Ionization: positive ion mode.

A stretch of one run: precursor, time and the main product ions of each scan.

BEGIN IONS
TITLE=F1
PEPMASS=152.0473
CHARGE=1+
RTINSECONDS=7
152.047 100
59.073 27
128.019 22
58.066 19
111.968 12
84.960 11
100.024 10
129.979 7
105.003 4
107.960 4
130.016 3
70.942 3
92.949 3
102.948 3
101.025 3
118.035 3
86.993 2
129.021 2
88.952 2
102.022 2
83.886 2
146.029 2
84.938 2
END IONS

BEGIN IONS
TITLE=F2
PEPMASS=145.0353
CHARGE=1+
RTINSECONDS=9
84.960 100
122.019 46
102.970 25
121.966 12
120.981 12
99.044 7
97.008 4
56.965 3
85.963 2
71.049 2
62.929 2
END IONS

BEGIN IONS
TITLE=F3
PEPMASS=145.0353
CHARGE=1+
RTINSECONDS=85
84.960 100
122.019 76
102.970 25
99.044 12
120.981 12
121.966 7
97.008 7
56.965 4
71.050 3
85.963 3
127.039 3
98.060 2
END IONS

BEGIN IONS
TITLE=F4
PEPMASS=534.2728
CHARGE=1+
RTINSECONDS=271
465.252 100
447.242 81
511.257 25
429.230 24
411.221 14
466.255 13
448.243 12
483.263 7
493.246 6
488.272 4
140.068 4
447.179 2
145.134 2
END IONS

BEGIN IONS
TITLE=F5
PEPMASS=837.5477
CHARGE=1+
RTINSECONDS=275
429.262 100
431.277 60
430.266 20
86.097 12
432.281 7
447.271 6
120.081 4
72.081 4
84.045 2
70.066 2
END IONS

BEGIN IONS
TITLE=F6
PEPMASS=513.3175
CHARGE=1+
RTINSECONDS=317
513.313 100
431.248 58
413.238 31
449.260 26
467.268 21
435.490 5
81.070 5
450.261 5
55.913 5
90.014 4
END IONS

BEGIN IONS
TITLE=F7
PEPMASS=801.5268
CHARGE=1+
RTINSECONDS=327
411.251 100
413.266 80
412.254 41
414.270 9
END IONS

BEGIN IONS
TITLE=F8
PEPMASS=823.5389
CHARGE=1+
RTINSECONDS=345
431.250 100
449.256 97
448.245 42
413.238 35
86.097 16
467.270 15
447.243 14
429.235 13
432.258 11
241.752 9
286.312 8
77.043 7
END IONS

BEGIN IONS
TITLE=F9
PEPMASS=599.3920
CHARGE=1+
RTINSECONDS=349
599.393 100
140.068 29
192.066 17
146.060 17
208.061 12
162.055 4
355.263 4
174.056 4
592.283 3
411.055 3
50.961 2
END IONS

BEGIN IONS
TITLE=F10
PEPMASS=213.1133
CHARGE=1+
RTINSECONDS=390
213.114 100
88.076 37
88.953 18
137.844 4
58.927 3
END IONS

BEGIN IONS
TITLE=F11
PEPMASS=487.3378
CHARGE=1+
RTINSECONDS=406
487.336 100
337.271 33
90.977 6
112.134 4
END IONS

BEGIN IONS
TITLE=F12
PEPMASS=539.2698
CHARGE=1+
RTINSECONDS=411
198.974 100
447.224 61
539.271 21
145.086 21
155.010 8
413.223 6
98.984 6
528.088 5
148.129 5
95.049 5
106.944 4
END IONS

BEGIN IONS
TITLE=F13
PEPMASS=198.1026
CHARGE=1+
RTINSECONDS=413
198.103 100
115.964 39
133.975 15
74.097 13
158.154 7
126.955 7
62.982 5
171.067 5
170.072 4
144.967 4
158.070 3
64.978 3
185.084 3
86.911 3
END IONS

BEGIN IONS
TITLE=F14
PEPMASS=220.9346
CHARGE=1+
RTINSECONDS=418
90.977 100
END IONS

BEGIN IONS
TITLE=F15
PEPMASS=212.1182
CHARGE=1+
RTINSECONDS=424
212.119 100
88.952 26
147.990 7
171.066 6
88.076 6
166.000 4
82.945 3
79.091 3
80.045 3
75.033 3
END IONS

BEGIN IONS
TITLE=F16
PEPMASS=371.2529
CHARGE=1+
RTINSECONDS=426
371.254 100
90.977 27
184.889 24
181.194 7
221.899 6
270.936 6
149.096 6
84.964 5
110.022 4
END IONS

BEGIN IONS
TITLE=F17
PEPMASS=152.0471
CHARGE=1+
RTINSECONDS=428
88.004 100
97.010 64
152.047 33
115.964 26
111.020 25
100.014 24
133.975 13
89.002 12
138.980 11
59.073 10
98.007 10
58.066 6
78.999 6
128.019 5
117.959 4
109.019 4
106.015 4
110.071 4
112.018 4
105.003 3
135.970 3
END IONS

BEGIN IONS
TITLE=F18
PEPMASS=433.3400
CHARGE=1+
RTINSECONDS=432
433.340 100
169.027 13
416.329 12
113.000 11
90.977 6
264.160 5
80.948 4
158.964 3
109.101 3
431.384 3
END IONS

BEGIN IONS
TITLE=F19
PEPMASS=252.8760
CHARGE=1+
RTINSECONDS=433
184.889 100
199.930 2
81.054 2
END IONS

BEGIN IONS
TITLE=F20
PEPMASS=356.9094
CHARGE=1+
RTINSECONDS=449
90.977 100
220.934 61
288.922 27
258.974 4
138.128 4
224.010 3
174.810 3
90.874 3
62.027 3
END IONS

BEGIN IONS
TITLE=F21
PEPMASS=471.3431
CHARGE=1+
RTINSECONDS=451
471.343 100
321.276 50
456.275 28
322.280 18
90.977 8
344.185 4
457.277 3
328.227 3
433.393 2
213.088 2
99.061 2
54.915 2
56.900 2
90.100 2
81.943 2
67.947 1
END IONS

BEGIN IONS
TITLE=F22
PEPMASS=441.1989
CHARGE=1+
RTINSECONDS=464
373.212 100
90.977 38
158.964 11
374.216 7
179.936 6
314.723 5
249.308 5
END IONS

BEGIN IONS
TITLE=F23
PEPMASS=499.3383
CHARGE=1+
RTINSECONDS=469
499.335 100
90.977 22
158.964 15
226.951 13
484.300 6
481.325 2
363.327 1
END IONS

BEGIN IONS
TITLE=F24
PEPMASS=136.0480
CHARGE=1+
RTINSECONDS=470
136.049 100
109.076 32
94.040 25
95.060 24
70.024 17
60.915 16
END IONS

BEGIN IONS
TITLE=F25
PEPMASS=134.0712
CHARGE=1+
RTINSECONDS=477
134.071 100
90.001 99
99.006 81
100.006 31
91.001 26
119.957 25
89.002 15
98.007 15
101.011 9
108.012 5
105.070 5
120.965 4
121.957 4
87.100 4
117.960 3
64.928 3
88.022 3
113.017 2
78.085 2
103.941 2
121.047 2
END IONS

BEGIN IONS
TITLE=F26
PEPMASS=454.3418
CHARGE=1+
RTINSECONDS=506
454.342 100
172.049 16
90.977 6
305.281 5
358.062 5
165.055 4
END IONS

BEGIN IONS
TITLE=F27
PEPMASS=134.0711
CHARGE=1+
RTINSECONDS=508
134.071 100
90.001 72
99.006 40
100.006 21
91.001 20
119.957 20
121.957 6
123.964 5
98.008 5
105.070 4
88.922 3
102.011 3
END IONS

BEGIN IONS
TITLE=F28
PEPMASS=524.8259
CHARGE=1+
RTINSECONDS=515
184.889 100
252.877 59
320.863 36
433.274 8
187.879 7
131.853 7
516.369 7
372.109 7
274.209 7
337.133 6
END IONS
